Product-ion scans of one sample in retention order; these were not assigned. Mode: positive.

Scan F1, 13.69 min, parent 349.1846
over 15%: 167.994 349.185
up to 15%: 168.015 205.047 216.918 217.100 236.924 237.258 277.008 277.104 279.192 307.265 320.191 347.171 347.256

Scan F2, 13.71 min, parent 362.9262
over 15%: 158.964 284.294
up to 15%: 226.954

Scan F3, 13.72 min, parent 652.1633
over 15%: 150.129 217.113 235.967 236.970 282.098 283.096 441.304 459.312 649.417 649.539 650.436 652.161
up to 15%: 109.065 136.114 158.970 174.123 244.974 259.105 283.264 363.060 650.397 650.564

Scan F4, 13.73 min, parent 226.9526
over 15%: 109.101 117.070 130.951 130.976 141.062 142.154 145.956 158.098 158.961 171.086 184.096 184.212 185.107 225.140

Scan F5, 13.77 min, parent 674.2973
over 15%: 116.055 150.127 156.139 172.116 206.011 210.091 211.098 282.095 299.898 314.067 315.070 466.112 468.105 470.096 505.004 672.195 672.637 674.294
up to 15%: 184.075 207.001 217.106 670.635

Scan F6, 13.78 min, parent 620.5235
over 15%: 136.108 150.127 287.943 331.954 339.248 393.964 441.298 475.992 477.989 540.008 541.020 558.007 617.570 620.519
up to 15%: 164.142 237.980 289.949 351.954 354.936 455.983 560.495 618.591

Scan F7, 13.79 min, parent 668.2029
over 15%: 150.127 172.112 217.107 464.108 465.114 466.109 467.121 468.110 560.496 668.199
up to 15%: 128.141 129.987 279.042 311.294 462.110 463.120 625.781 629.461 665.480 665.676 666.474 666.588

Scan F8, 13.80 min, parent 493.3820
over 15%: 493.380
up to 15%: 166.980 172.113 212.107 216.142 270.276 270.315 282.278 283.281 284.282 292.036 299.994 304.258 306.278 318.005 449.389 451.231 451.355 452.357 455.322 490.440 491.434

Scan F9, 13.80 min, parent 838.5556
over 15%: 226.950 838.552
up to 15%: 216.921 217.103 252.881 337.106 377.226 420.880 430.904 443.301 471.102 473.098 536.316 601.580 629.346 632.245 670.446 702.633 702.866 836.590 836.634 836.655

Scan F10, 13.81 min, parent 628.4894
over 15%: 150.128 173.077 477.393 560.498 561.503
up to 15%: 133.066 135.115 151.135 282.293 286.050 317.114 341.221 493.389 494.380 526.307 559.251 562.501 585.495 623.066 625.537 626.489 626.588

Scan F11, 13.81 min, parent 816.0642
over 15%: 147.983 150.126 184.071 185.082 226.953 455.120 477.391 614.733 635.632 745.899 812.560 814.455 816.053
up to 15%: 218.071 283.113 338.178 383.217 395.341 407.246 608.870 741.086 813.843

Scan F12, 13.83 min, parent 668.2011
over 15%: 116.053 150.128 172.114 217.105 462.112 464.110 465.112 466.106 467.112 668.193
up to 15%: 128.145 226.950 263.063 287.267 310.171 313.133 462.872 468.103 561.503 623.521 665.442 666.420

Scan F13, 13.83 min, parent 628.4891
over 15%: 150.127 151.129 173.079 560.500 561.503 562.507 626.558
up to 15%: 136.108 205.053 345.191 398.352 477.397 477.479 494.379 500.395 585.503 587.431 588.034 588.236 588.549 625.405 625.539

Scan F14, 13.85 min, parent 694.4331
over 15%: 150.127 216.919 352.902 424.137 425.138 426.138 560.504 691.452 691.504 694.428
up to 15%: 129.052 150.971 213.145 217.101 320.219 329.083 358.211 396.138 422.876 423.511 491.315 692.615

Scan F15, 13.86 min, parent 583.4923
over 15%: 150.127 206.163 335.152 381.133 581.577 583.487
up to 15%: 122.090 164.150 184.885 253.121 287.243 288.188 310.309 337.227 352.105 353.153 362.919 479.546 541.437 580.487 581.380 581.474

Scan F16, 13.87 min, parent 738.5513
over 15%: 150.127 467.109 736.503 738.549
up to 15%: 129.984 134.999 151.132 156.147 164.013 168.003 179.097 216.918 270.980 344.123 430.916 464.917 604.499 735.480 735.559 736.115 736.436 736.976

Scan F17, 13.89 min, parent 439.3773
over 15%: 439.375
up to 15%: 116.062 143.083 167.993 171.113 178.097 184.169 202.177 204.082 204.973 243.073 282.282 284.260 300.289 345.102 394.307 419.259 436.392 437.236 437.324 437.367 437.412

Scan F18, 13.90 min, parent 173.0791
over 15%: 134.097 159.092 173.079
up to 15%: 123.066 130.065 132.063 135.101 145.078 148.073 157.086 158.093 160.096

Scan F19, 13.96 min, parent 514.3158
over 15%: 150.129 167.997 172.115 174.117 256.261 283.263 302.000 511.392 511.546 511.578 512.419 512.510 514.312
up to 15%: 158.960 159.118 226.946 259.042 283.318 309.219 322.001 322.267 331.971

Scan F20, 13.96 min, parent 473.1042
over 15%: 57.914 116.054 135.003 172.116 200.954 270.977 282.279 287.031 310.310 331.973 430.310 431.331 432.333 433.343 470.376 470.466 471.105 471.268 471.325 471.364 471.478 473.102

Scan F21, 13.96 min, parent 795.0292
over 15%: 158.965 226.956 793.510 795.025
up to 15%: 90.976 150.127 159.965 173.081 217.102 260.952 270.978 338.966 352.899 417.159 445.366 493.299 543.875 647.343 666.499 756.363 757.350 758.327

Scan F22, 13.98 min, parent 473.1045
over 15%: 116.054 135.003 167.999 172.115 200.947 270.975 310.312 434.350 451.374 470.342 470.374 470.467 471.105 471.340 471.383 473.101
up to 15%: 207.099 226.957 301.993 364.271 432.336 470.037

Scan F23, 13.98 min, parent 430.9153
over 15%: 158.964 167.995 226.950 428.324 429.322
up to 15%: 91.055 122.099 146.060 159.969 161.133 172.119 195.066 199.146 201.160 246.098 296.899 345.234 351.367 362.912 385.346 387.336 428.439

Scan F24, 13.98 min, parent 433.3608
over 15%: 158.962 226.952 431.329 433.363
up to 15%: 121.098 149.135 150.121 163.033 167.992 172.111 177.055 226.981 234.142 267.209 301.129 321.150 372.241 393.308 394.200 431.155 431.228 431.453

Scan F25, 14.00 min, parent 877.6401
over 15%: 286.035 471.105 472.106 473.100 875.608 877.634
up to 15%: 116.056 158.965 226.953 242.852 245.106 262.226 270.977 443.334 447.325 474.129 494.554 588.512 795.053 811.291 844.606 875.509

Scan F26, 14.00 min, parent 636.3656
over 15%: 150.128 416.250 417.253 633.469 634.545 634.624
up to 15%: 136.119 151.130 172.112 223.144 226.946 310.308 347.218 361.183 362.927 418.262 430.917 431.268 597.979 620.346 633.417 636.369

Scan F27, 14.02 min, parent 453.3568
over 15%: 451.355 453.355
up to 15%: 133.103 153.023 162.099 166.174 172.116 187.110 192.962 203.006 215.189 222.128 249.148 258.130 262.161 283.270 288.033 333.252 409.343 411.362 450.363 451.214

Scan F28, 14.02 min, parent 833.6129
over 15%: 833.610
up to 15%: 150.128 158.965 173.081 183.117 217.100 226.951 242.936 255.228 265.958 270.318 360.244 368.744 415.972 430.932 489.433 536.151 592.424 687.414 774.559 830.535 831.046

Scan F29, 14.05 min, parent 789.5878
over 15%: 226.950 789.584
up to 15%: 122.092 136.114 150.126 158.962 172.122 173.076 217.108 288.134 346.103 386.298 413.123 430.922 469.911 499.376 652.532 722.561 756.498 785.614 786.041 787.554

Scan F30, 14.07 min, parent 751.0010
over 15%: 150.126 151.132 172.116 269.031 484.014 515.222 616.564 617.503 709.375 710.393 711.373 747.562 748.533 748.561 749.238 751.008
up to 15%: 226.954 310.133 311.923 398.364 486.379 538.301

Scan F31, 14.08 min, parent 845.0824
over 15%: 136.107 150.129 200.161 216.923 278.258 317.923 362.943 368.893 406.958 431.349 462.341 487.159 488.171 574.843 674.385 750.937 808.041 814.528 815.497 833.032 842.248 845.077

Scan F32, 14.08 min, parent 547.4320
over 15%: 150.127 508.531 544.488 545.485 547.433
up to 15%: 135.105 137.119 152.137 162.107 237.056 257.261 268.036 287.237 289.257 309.124 504.355 505.445 518.471 528.419 544.405 545.256 545.403

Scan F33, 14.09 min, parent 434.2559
over 15%: 167.994 434.253
up to 15%: 109.009 123.042 147.118 151.008 168.996 169.990 170.075 179.177 187.122 217.100 226.952 227.950 294.938 322.256 389.308 391.302 393.315 431.335 432.324 432.362

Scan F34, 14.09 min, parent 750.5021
over 15%: 150.128 616.556 617.580 709.374 711.378 746.564 747.566 748.569 750.499
up to 15%: 135.104 156.134 193.106 235.090 270.972 307.238 351.870 408.960 457.124 550.191 710.372 747.494 748.877

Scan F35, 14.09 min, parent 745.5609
over 15%: 150.126 745.560
up to 15%: 135.104 156.134 172.114 187.149 217.103 231.137 240.191 305.228 311.290 341.142 440.157 455.130 474.940 492.243 540.321 588.548 706.401 741.656 743.462 744.003

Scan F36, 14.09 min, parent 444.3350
over 15%: 116.053 444.332
up to 15%: 117.055 131.083 135.001 164.146 172.113 173.120 181.084 206.083 220.028 224.143 242.009 281.221 283.338 304.978 400.110 402.017 403.027 403.325 442.304 442.444

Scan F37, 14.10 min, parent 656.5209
over 15%: 150.129 588.532 589.537 590.534
up to 15%: 116.055 151.132 172.113 217.103 219.172 247.931 282.270 311.318 357.198 407.930 451.874 471.098 519.318 587.415 591.534 615.470 653.585 656.530

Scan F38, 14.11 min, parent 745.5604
over 15%: 150.128 745.559
up to 15%: 168.997 173.116 204.094 226.954 240.196 299.208 401.939 446.222 455.133 487.265 589.548 609.510 675.617 707.464 708.423 709.406 742.442 742.675 743.302 743.559

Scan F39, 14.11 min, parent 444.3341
over 15%: 172.112 281.212 442.436 444.332
up to 15%: 116.054 135.002 150.133 158.093 163.145 167.994 173.076 196.116 218.013 224.143 226.951 238.171 268.118 386.337 403.021 441.307 441.424 442.338

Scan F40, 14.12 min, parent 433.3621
over 15%: 158.961 167.995 168.997 226.950 431.331
up to 15%: 95.083 110.019 123.119 178.049 187.154 197.193 225.149 226.996 227.952 309.169 321.860 361.182 362.249 395.299 429.161 430.449 431.279

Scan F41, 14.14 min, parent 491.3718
over 15%: 491.370
up to 15%: 116.053 119.083 149.099 172.117 175.147 201.958 206.101 215.160 216.920 226.948 227.170 421.348 447.359 448.368 449.392 451.185 451.358 465.390 477.431 488.418 489.427

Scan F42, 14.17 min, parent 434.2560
over 15%: 167.993 168.994 169.992 432.242 434.254
up to 15%: 90.978 127.119 134.009 135.120 140.984 151.140 195.072 226.953 267.263 301.194 306.223 317.210 323.164 351.303 432.340 432.408 432.520

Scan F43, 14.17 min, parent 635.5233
over 15%: 150.128 151.133 158.967 226.955 632.601 633.418 633.487 633.495 635.516
up to 15%: 136.108 172.114 310.309 325.207 346.145 362.932 447.220 574.480 613.462 632.416 632.449 632.551 633.605

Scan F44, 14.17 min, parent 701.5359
over 15%: 135.002 136.112 150.128 217.106 218.107 226.950 379.147 430.907 699.317 699.508 701.531
up to 15%: 135.101 151.134 158.966 243.116 243.951 372.008 421.184 438.288 698.419 699.661 699.952

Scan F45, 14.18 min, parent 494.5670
over 15%: 494.565
up to 15%: 150.126 167.992 172.116 175.146 206.105 270.274 271.317 290.244 300.317 310.309 358.950 453.327 454.169 455.328 456.319 491.368 491.438 491.540 492.332 492.456 492.550

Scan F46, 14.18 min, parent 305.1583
over 15%: 305.157
up to 15%: 132.981 217.156 238.769 261.151 263.136 289.176 303.322

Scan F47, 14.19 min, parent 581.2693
over 15%: 150.128 578.558 581.271
up to 15%: 135.105 161.027 161.130 172.113 173.131 175.055 226.954 236.058 244.928 282.277 346.185 375.304 515.439 543.457 544.204 579.297 579.410 579.479 579.518

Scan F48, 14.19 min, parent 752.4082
over 15%: 150.129 709.380 710.385 711.381 712.382
up to 15%: 134.999 172.112 301.146 370.243 457.280 473.108 549.253 616.552 617.563 653.310 693.345 694.359 695.343 708.444 750.498 750.584 752.408

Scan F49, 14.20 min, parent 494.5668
over 15%: 494.565
up to 15%: 102.057 158.967 213.168 231.214 242.247 242.282 270.279 270.315 310.308 322.024 325.214 453.309 453.320 455.326 456.335 457.348 473.346 491.397 491.445 492.376 492.455

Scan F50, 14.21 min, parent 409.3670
over 15%: 409.365
up to 15%: 134.999 148.119 167.992 175.148 177.160 203.182 206.887 216.924 226.951 239.145 240.091 258.232 263.133 268.115 269.214 273.226 343.919 368.373 387.786 406.338 407.341

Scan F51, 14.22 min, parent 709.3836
over 15%: 150.127 151.132 160.134 161.105 164.146 216.918 226.948 252.884 432.301 521.593 670.559 706.287 706.417 706.484 706.586 706.974 707.419 707.473
up to 15%: 163.142 200.950 284.313 707.371

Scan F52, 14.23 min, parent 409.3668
over 15%: 409.365
up to 15%: 135.002 143.085 148.109 167.990 174.140 187.146 206.970 212.060 219.211 230.898 257.130 272.216 283.251 296.903 299.990 351.348 367.327 368.396 379.247 407.257 407.336

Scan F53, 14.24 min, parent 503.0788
over 15%: 135.003 136.113 172.116 434.391 461.336 463.357 465.368 501.340 501.428 501.519
up to 15%: 137.119 172.038 226.947 265.960 270.980 282.283 302.989 418.294 435.370 464.359 500.420 501.490

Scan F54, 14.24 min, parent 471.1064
over 15%: 116.051 172.115 265.959 431.330 468.353 468.453 468.538 469.349 469.391 469.560 471.105
up to 15%: 135.003 173.122 208.073 217.103 226.256 226.953 244.290 268.940 270.975 333.012 443.343

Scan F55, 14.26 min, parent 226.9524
over 15%: 98.105 109.099 112.119 128.144 141.071 143.088 158.963 166.066 170.080 184.208 185.103 198.133 210.128 225.137 225.197

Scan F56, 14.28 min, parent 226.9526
over 15%: 97.100 109.099 128.138 158.963 159.968 167.143 183.192 184.114 184.207 185.104 185.204 211.130 225.140 225.203

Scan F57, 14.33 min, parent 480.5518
over 15%: 199.180 478.438 480.551
up to 15%: 156.141 172.117 189.163 198.122 217.190 243.936 298.349 305.165 312.316 317.997 433.349 437.372 438.369 441.146 443.326 443.373 477.415 478.313 478.342

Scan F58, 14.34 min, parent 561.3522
over 15%: 150.127 310.308 311.311 372.231 374.235 558.491 559.424 561.350
up to 15%: 137.118 151.128 206.086 216.046 244.080 278.116 311.241 316.164 332.192 372.679 373.238 491.435 541.284 559.503

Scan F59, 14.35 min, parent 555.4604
over 15%: 555.460
up to 15%: 116.107 126.047 135.006 136.112 167.990 169.109 226.949 299.194 310.313 347.234 352.901 357.259 362.943 512.287 514.369 514.427 518.435 552.455 553.414 553.447 553.542

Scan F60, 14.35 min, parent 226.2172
over 15%: 158.962 226.217
up to 15%: 90.978 90.997 97.063 111.109 126.130 142.123 142.161 145.952 156.140 158.101 167.144 181.012 183.098 184.204 217.121 224.216

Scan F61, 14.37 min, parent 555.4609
over 15%: 555.460
up to 15%: 95.084 143.095 172.120 175.032 216.925 217.191 226.949 268.225 344.241 368.396 390.373 391.349 511.392 512.403 513.313 552.556 552.630 553.406 553.453 553.550 553.643

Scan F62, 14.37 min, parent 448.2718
over 15%: 167.995 448.270
up to 15%: 109.099 110.019 149.028 158.963 168.997 169.989 212.022 221.029 223.135 226.958 243.940 247.235 282.283 354.320 381.288 382.984 406.003 445.341 446.349 446.381

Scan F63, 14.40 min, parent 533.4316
over 15%: 123.084 135.106 136.110 140.109 150.128 151.128 200.952 227.170 260.951 265.105 311.295 324.278 326.903 464.346 487.253 491.317 493.352 495.361 530.397 530.467 531.474 533.428

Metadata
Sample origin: Actinomyces sp. XH001
Mass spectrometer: maXis
Material: biofilm extract
Project: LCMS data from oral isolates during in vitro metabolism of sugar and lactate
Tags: oral bacteria
